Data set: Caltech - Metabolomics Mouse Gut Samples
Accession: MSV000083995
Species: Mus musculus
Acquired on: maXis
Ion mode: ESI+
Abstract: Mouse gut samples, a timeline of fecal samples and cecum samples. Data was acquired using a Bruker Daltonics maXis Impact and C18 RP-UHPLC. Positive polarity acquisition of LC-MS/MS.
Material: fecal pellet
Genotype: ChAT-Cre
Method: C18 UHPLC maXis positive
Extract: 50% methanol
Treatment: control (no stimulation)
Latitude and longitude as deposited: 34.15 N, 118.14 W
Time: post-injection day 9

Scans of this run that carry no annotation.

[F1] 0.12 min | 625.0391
ProductMz: 289.9427, 331.9525, 351.9598, 393.9711, 413.9778, 415.9744, 455.9868, 475.9937, 477.9897, 540.0056, 541.0078, 558.0167, 622.0286, 623.0312
Height: 1, 1, 2, 3, 2, 2, 2, 3, 4, 12, 2, 4, 100, 19

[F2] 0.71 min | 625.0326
ProductMz: 331.9541, 351.9609, 393.9701, 413.9772, 415.9722, 455.9875, 475.9927, 477.9897, 540.0055, 541.0092, 558.0178, 622.0287, 623.0316
Height: 1, 1, 2, 2, 2, 2, 3, 4, 12, 2, 4, 100, 18

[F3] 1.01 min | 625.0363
ProductMz: 331.9538, 393.9694, 413.9763, 415.9737, 455.9880, 475.9944, 477.9889, 540.0064, 541.0098, 558.0189, 622.0289, 623.0317
Height: 2, 3, 2, 1, 3, 3, 4, 12, 2, 3, 100, 21

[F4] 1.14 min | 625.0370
ProductMz: 331.9546, 393.9710, 413.9766, 415.9724, 455.9880, 457.9819, 475.9924, 477.9896, 540.0065, 541.0081, 558.0164, 622.0287, 623.0322
Height: 1, 3, 2, 2, 2, 1, 2, 5, 11, 1, 4, 100, 20

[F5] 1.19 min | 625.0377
ProductMz: 331.9527, 393.9713, 413.9771, 415.9740, 455.9885, 475.9949, 477.9890, 540.0056, 541.0095, 558.0175, 622.0286, 623.0316
Height: 2, 3, 2, 2, 2, 2, 5, 12, 1, 3, 100, 20

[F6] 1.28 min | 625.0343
ProductMz: 289.9427, 331.9532, 351.9597, 393.9705, 413.9780, 415.9726, 455.9859, 475.9954, 477.9884, 540.0058, 541.0099, 558.0174, 622.0289, 623.0323
Height: 1, 2, 1, 3, 2, 1, 2, 3, 5, 12, 2, 4, 100, 20

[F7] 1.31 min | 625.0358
ProductMz: 331.9551, 351.9595, 393.9716, 413.9745, 415.9721, 455.9882, 475.9958, 477.9904, 540.0064, 541.0094, 558.0170, 622.0286, 623.0333
Height: 2, 1, 3, 2, 2, 2, 3, 5, 11, 2, 4, 100, 19

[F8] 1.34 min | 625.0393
ProductMz: 331.9519, 351.9619, 393.9703, 413.9775, 415.9726, 455.9855, 475.9923, 477.9897, 540.0063, 541.0107, 558.0176, 622.0287, 623.0321
Height: 1, 1, 2, 1, 2, 2, 2, 4, 12, 2, 4, 100, 18

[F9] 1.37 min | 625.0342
ProductMz: 289.9426, 331.9541, 393.9709, 413.9761, 415.9702, 455.9875, 475.9942, 477.9892, 540.0063, 541.0070, 558.0173, 622.0287, 623.0320
Height: 1, 1, 3, 2, 1, 2, 3, 5, 12, 2, 4, 100, 19

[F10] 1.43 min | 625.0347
ProductMz: 331.9527, 393.9691, 413.9764, 415.9716, 455.9860, 475.9924, 477.9880, 540.0060, 541.0069, 558.0173, 622.0289, 623.0322
Height: 1, 3, 1, 2, 2, 3, 4, 12, 2, 4, 100, 18

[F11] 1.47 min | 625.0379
ProductMz: 331.9546, 393.9702, 413.9760, 415.9727, 455.9862, 475.9928, 477.9893, 540.0057, 541.0081, 558.0190, 622.0291, 623.0323
Height: 1, 2, 2, 2, 2, 3, 4, 12, 2, 4, 100, 20

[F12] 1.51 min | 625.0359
ProductMz: 331.9525, 393.9700, 413.9761, 415.9688, 455.9876, 475.9934, 477.9887, 540.0057, 541.0108, 558.0160, 622.0286, 623.0309
Height: 1, 3, 1, 2, 2, 2, 4, 12, 2, 3, 100, 19

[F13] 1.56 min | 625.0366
ProductMz: 331.9538, 351.9604, 393.9714, 413.9766, 415.9731, 455.9865, 475.9930, 477.9900, 540.0067, 541.0098, 558.0182, 622.0291, 623.0314
Height: 1, 1, 2, 2, 2, 2, 2, 4, 11, 2, 3, 100, 19

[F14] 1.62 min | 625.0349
ProductMz: 331.9537, 351.9589, 393.9700, 413.9775, 415.9722, 455.9886, 475.9921, 477.9903, 540.0068, 541.0085, 558.0173, 622.0293, 623.0320
Height: 2, 1, 3, 2, 2, 3, 3, 5, 13, 2, 4, 100, 19

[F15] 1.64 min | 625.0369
ProductMz: 331.9549, 393.9698, 413.9769, 415.9717, 455.9878, 475.9939, 477.9890, 540.0057, 541.0060, 558.0166, 622.0289, 623.0316
Height: 2, 2, 2, 2, 2, 2, 4, 12, 2, 4, 100, 18

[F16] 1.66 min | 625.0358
ProductMz: 331.9539, 351.9591, 393.9699, 413.9788, 415.9727, 455.9872, 475.9931, 477.9893, 540.0049, 541.0101, 558.0175, 622.0281, 623.0312
Height: 1, 1, 2, 2, 2, 2, 3, 5, 12, 2, 4, 100, 21

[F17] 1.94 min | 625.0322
ProductMz: 331.9537, 351.9587, 393.9695, 413.9771, 415.9719, 455.9869, 475.9918, 477.9870, 540.0060, 541.0022, 558.0166, 622.0283, 623.0314
Height: 1, 1, 2, 2, 2, 2, 2, 4, 11, 1, 4, 100, 19

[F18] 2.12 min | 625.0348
ProductMz: 331.9542, 393.9709, 413.9774, 415.9721, 455.9878, 475.9948, 477.9894, 540.0068, 541.0096, 558.0176, 622.0292, 623.0323
Height: 1, 3, 2, 1, 2, 2, 5, 12, 2, 4, 100, 19

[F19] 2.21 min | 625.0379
ProductMz: 289.9429, 331.9529, 351.9597, 393.9703, 413.9764, 415.9717, 455.9885, 475.9954, 477.9897, 540.0071, 541.0087, 558.0169, 622.0286, 623.0317
Height: 1, 2, 1, 3, 2, 2, 3, 3, 5, 12, 2, 5, 100, 18

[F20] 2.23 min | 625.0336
ProductMz: 331.9530, 351.9599, 393.9709, 413.9783, 415.9722, 455.9883, 475.9954, 477.9897, 540.0068, 541.0115, 558.0176, 622.0286, 623.0314
Height: 1, 1, 3, 2, 2, 2, 3, 4, 12, 2, 4, 100, 19

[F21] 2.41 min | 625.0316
ProductMz: 331.9537, 393.9712, 413.9766, 415.9727, 455.9875, 475.9943, 477.9896, 540.0067, 541.0115, 558.0179, 622.0291, 623.0313
Height: 1, 2, 2, 2, 2, 3, 4, 12, 1, 3, 100, 18

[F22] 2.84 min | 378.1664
ProductMz: 99.0446, 110.0705, 172.0866, 187.1458, 200.0799, 216.0753, 243.0875, 244.0872
Height: 7, 7, 12, 6, 9, 7, 100, 16

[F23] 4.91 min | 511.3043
ProductMz: 467.3182, 509.2937, 511.3027
Height: 2, 2, 100

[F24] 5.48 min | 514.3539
ProductMz: 395.2205, 413.2399, 414.2593, 429.2296, 431.2468, 432.2542, 447.2422, 449.2574, 465.2529, 466.2654, 467.2645, 495.2911, 514.3516
Height: 8, 34, 5, 9, 36, 8, 20, 32, 39, 10, 22, 6, 100

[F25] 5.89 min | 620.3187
ProductMz: 269.9359, 289.9437, 331.9521, 351.9583, 393.9702, 413.9747, 415.9715, 455.9875, 457.9830, 475.9928, 477.9909, 540.0050, 541.0093, 558.0164
Height: 5, 6, 10, 8, 19, 15, 14, 18, 7, 20, 38, 100, 11, 31

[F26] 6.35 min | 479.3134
ProductMz: 479.3137
Height: 100

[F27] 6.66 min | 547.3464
ProductMz: 489.3430, 547.3446
Height: 13, 100

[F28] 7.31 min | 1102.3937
ProductMz: 481.3654, 482.3663, 483.3746, 643.9555, 644.0098, 645.0115, 646.0211
Height: 42, 12, 5, 7, 100, 18, 3

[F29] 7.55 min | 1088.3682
ProductMz: 467.3468, 468.3559, 644.0078, 645.0147, 646.0248
Height: 70, 25, 100, 13, 3

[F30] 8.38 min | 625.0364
ProductMz: 331.9516, 351.9587, 393.9706, 413.9769, 415.9715, 455.9865, 475.9937, 477.9921, 540.0056, 541.0104, 558.0168, 622.0287, 623.0322
Height: 1, 1, 3, 2, 1, 2, 2, 5, 12, 2, 3, 100, 19
